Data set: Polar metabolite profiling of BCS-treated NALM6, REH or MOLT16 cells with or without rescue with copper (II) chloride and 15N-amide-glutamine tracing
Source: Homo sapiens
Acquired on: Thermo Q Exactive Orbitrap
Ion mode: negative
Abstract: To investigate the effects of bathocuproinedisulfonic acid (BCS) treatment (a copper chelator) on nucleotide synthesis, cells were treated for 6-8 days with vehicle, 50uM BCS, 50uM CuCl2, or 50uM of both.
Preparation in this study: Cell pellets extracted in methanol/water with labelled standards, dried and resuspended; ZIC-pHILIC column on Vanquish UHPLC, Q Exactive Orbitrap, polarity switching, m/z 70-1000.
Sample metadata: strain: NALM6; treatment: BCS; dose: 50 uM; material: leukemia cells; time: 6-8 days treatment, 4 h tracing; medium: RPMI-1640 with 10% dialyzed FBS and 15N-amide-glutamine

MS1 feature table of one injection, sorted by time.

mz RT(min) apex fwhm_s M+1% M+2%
259.962 12.86 2.1e5 21 - -
259.046 12.86 1.9e5 18 - -
215.978 12.86 1.7e5 18 - -
185.988 12.86 1.6e5 38 - -
352.053 12.86 1.4e5 29 - -
217.019 12.86 1.4e5 29 - -
168.992 12.88 1.6e5 17 - -
201.041 12.88 1.2e5 11 - -
112.989 12.88 1.2e5 8 - -
114.021 12.88 1.1e5 364 - -
306.011 12.88 1.1e5 5 - -
337.960 12.90 2.3e5 11 6 -
236.998 12.90 1.5e5 23 - -
165.021 12.91 3.3e5 524 - -
331.031 12.91 1.5e5 14 25 -
307.031 12.91 1.4e5 11 - -
304.032 12.91 1.2e5 12 - -
293.016 12.91 1.1e5 9 - -
115.078 12.93 1.9e5 481 - -
213.080 12.93 1.6e5 87 - -
128.999 12.93 1.3e5 76 - -
134.995 12.96 2.5e5 24 - -
238.968 12.96 1.3e5 23 - -
509.079 13.01 1.3e5 26 - -
427.054 13.03 5.0e5 21 15 -
116.989 13.03 1.5e5 18 - -
138.966 13.06 5.5e5 23 - -
118.989 13.06 2.6e5 24 - -
426.058 13.06 1.3e5 23 - -
221.031 13.06 1.2e5 16 - -
117.018 13.06 1.1e5 24 - -
278.937 13.08 1.2e5 18 - -
178.959 13.09 1.7e5 30 - -
256.956 13.11 1.3e6 18 - -
337.042 13.11 7.2e5 17 15 -
87.009 13.11 5.9e5 238 - -
96.970 13.11 5.6e5 209 - -
116.989 13.14 1.8e5 12 - -
116.980 13.16 1.6e5 17 - -
388.945 13.19 2.5e5 55 - -
78.959 13.19 1.5e5 12 - -
271.973 13.21 1.7e5 17 - -
521.984 13.21 1.6e6 16 22 5
129.094 13.21 1.2e5 364 - -
565.934 13.21 1.1e5 20 42 -
543.953 13.23 1.1e6 18 44 -
524.975 13.24 3.5e5 15 12 -
546.944 13.24 3.0e5 15 23 14
442.018 13.26 1.4e5 21 - -
271.473 13.26 5.6e5 17 - -
141.021 13.26 5.0e5 20 - -
272.969 13.26 1.2e5 17 - -
339.034 13.26 1.2e5 15 - -
219.016 13.31 5.1e5 17 - -
91.022 13.31 4.2e5 338 - -
312.037 13.31 3.6e5 17 17 -
345.058 13.33 5.8e5 14 12 -
349.042 13.36 4.7e5 17 - -
147.031 13.36 8.2e5 23 - -
315.995 13.36 1.7e5 18 - -
289.021 13.39 1.6e5 17 - -
455.061 13.44 2.0e5 13 19 -
231.015 13.44 2.0e5 17 - -
227.028 13.44 1.2e5 8 - -
159.031 13.47 2.1e5 14 - -
245.031 13.47 2.0e5 15 12 -
169.016 13.47 1.3e5 25 - -
112.990 13.49 1.4e5 207 - -
127.005 13.52 9.0e5 14 - -
121.031 13.52 4.2e5 143 - -
205.000 13.52 1.4e5 18 - -
346.042 13.52 1.2e5 17 - -
147.031 13.54 8.5e5 26 - -
259.010 13.56 1.9e5 17 - -
187.967 13.60 1.7e5 15 - -
337.042 13.62 6.0e5 25 13 4
229.960 13.62 3.6e5 21 - -
215.998 13.62 1.3e5 18 - -
143.000 13.70 1.8e5 49 - -
370.956 13.70 1.4e5 16 - -
155.001 13.70 1.1e5 20 - -
313.005 13.72 2.9e5 60 8 -
394.064 13.72 1.4e5 14 14 -
292.978 13.75 1.7e5 17 - -
72.993 13.75 1.1e5 17 - -
319.031 13.85 4.1e5 18 - -
345.058 13.90 5.0e5 13 14 -
229.977 13.93 2.3e5 60 - -
373.042 13.93 1.7e5 14 16 -
240.052 13.95 4.9e5 12 13 -
435.079 13.95 1.6e5 38 20 -
342.045 13.97 8.6e5 13 15 3
364.027 13.97 2.6e5 14 - -
159.529 13.98 3.0e5 14 14 -
216.052 13.98 2.8e5 14 - -
335.063 14.00 4.4e5 18 12 2
273.062 14.00 1.6e5 15 - -
145.100 14.03 1.5e5 23 - -
217.036 14.03 1.2e5 23 - -
275.042 14.05 1.5e5 19 - -
153.114 14.08 1.9e5 21 - -
424.055 14.10 2.4e5 17 - -
347.026 14.46 9.3e5 20 13 3
380.048 14.49 1.4e5 67 - -
257.982 14.59 1.0e6 3 15 24
135.032 14.59 9.8e5 149 - -
138.987 14.59 1.6e5 6 - -
276.988 14.59 1.4e5 3 - -
155.001 14.59 1.3e5 21 - -
131.084 14.61 1.5e6 23 5 -
195.087 14.61 8.3e5 26 6 -
178.061 14.61 4.5e5 24 6 -
369.199 14.61 3.6e5 17 17 -
301.051 14.61 1.6e5 29 - -
379.207 14.64 1.6e5 17 10 -
156.079 14.64 1.5e5 23 - -
183.114 14.66 1.5e6 24 - -
147.032 14.66 8.5e5 236 - -
138.095 14.66 3.0e5 23 - -
235.080 14.66 2.8e5 28 - -
205.096 14.69 2.0e5 26 - -
194.907 14.82 3.5e5 41 - -
116.930 14.84 3.7e5 37 - -
519.051 14.89 1.3e5 18 20 -
257.982 14.92 6.3e5 3 11 8
259.985 14.92 2.0e5 3 - -
254.982 14.97 2.8e5 16 7 -
89.025 15.07 4.4e5 28 - -
320.896 15.35 1.3e5 232 - -
214.000 15.43 6.4e5 148 - -
101.025 15.43 3.6e5 162 - -
141.021 15.46 1.9e5 20 - -
384.004 15.48 2.1e5 16 15 -
254.982 15.48 1.3e5 14 - -
369.004 15.61 1.1e5 18 14 -
198.955 15.69 1.6e5 311 - -
213.983 15.77 1.2e6 34 8 -
378.989 15.77 2.2e5 20 - -
89.025 15.84 4.5e5 28 - -
170.011 15.84 2.2e5 157 - -
168.985 15.84 1.6e5 22 - -
167.977 15.84 1.5e5 20 - -
382.966 15.87 1.4e5 42 - -
454.925 15.87 1.4e5 20 - -
432.943 15.89 2.2e5 20 19 -
366.971 15.89 1.3e5 25 16 -
322.981 15.89 1.2e5 20 14 -
155.001 15.89 1.2e5 56 - -
89.025 15.92 4.7e5 6 - -
89.025 16.05 5.0e5 19 - -
121.031 16.05 4.4e5 219 - -
141.003 16.10 1.9e5 20 - -
335.009 16.10 1.7e5 22 17 -
298.914 16.13 1.6e5 227 - -
258.922 16.15 3.1e5 283 - -
444.949 16.15 1.4e5 23 19 17
111.010 16.38 3.9e5 159 - -
363.978 16.58 4.0e5 19 - -
89.025 16.72 4.6e5 46 - -
381.988 16.82 1.8e5 17 - -
135.947 16.87 1.4e5 364 14 -
406.903 17.00 2.3e5 187 - -
232.926 17.11 1.9e5 238 - -
135.032 17.23 7.5e5 15 - -
89.025 17.39 4.7e5 22 - -
172.959 17.47 1.1e6 275 - -
154.949 17.49 4.3e5 273 - -
328.926 17.60 3.8e5 215 - -
173.959 17.60 1.1e5 271 - -
89.025 17.62 4.5e5 16 - -
250.948 17.78 2.8e5 209 - -
314.887 17.95 2.1e5 183 - -
89.025 18.01 4.7e5 20 - -
140.967 18.06 1.2e5 232 - -
154.961 18.24 1.7e5 221 - -
204.914 18.24 1.7e5 224 - -
172.972 18.29 2.0e5 212 - -
254.920 18.35 2.0e5 146 - -
180.960 18.35 1.9e5 212 - -
354.879 18.50 1.3e5 114 - -
365.993 18.55 2.5e5 24 17 -
376.861 18.55 1.4e5 58 - -
244.906 18.60 2.0e5 69 - -
246.931 18.60 1.7e5 91 - -
310.878 18.63 1.7e5 31 - -
350.871 18.66 1.5e5 15 - -
416.842 18.68 1.3e5 12 - -
94.993 18.71 4.2e5 205 - -
87.009 18.71 3.1e5 37 - -
80.012 18.76 1.2e6 6 - -
140.980 18.76 8.0e5 5 - -
99.009 18.78 2.7e5 23 - -
767.748 18.78 1.3e5 9 - -
852.714 18.78 1.2e5 8 - -
792.744 18.78 1.2e5 7 - -
93.035 18.81 1.6e5 370 - -
979.342 18.83 2.1e5 7 - -
120.974 18.83 2.1e5 63 - -
825.395 18.83 1.7e5 7 - -
188.949 18.83 1.7e5 6 - -
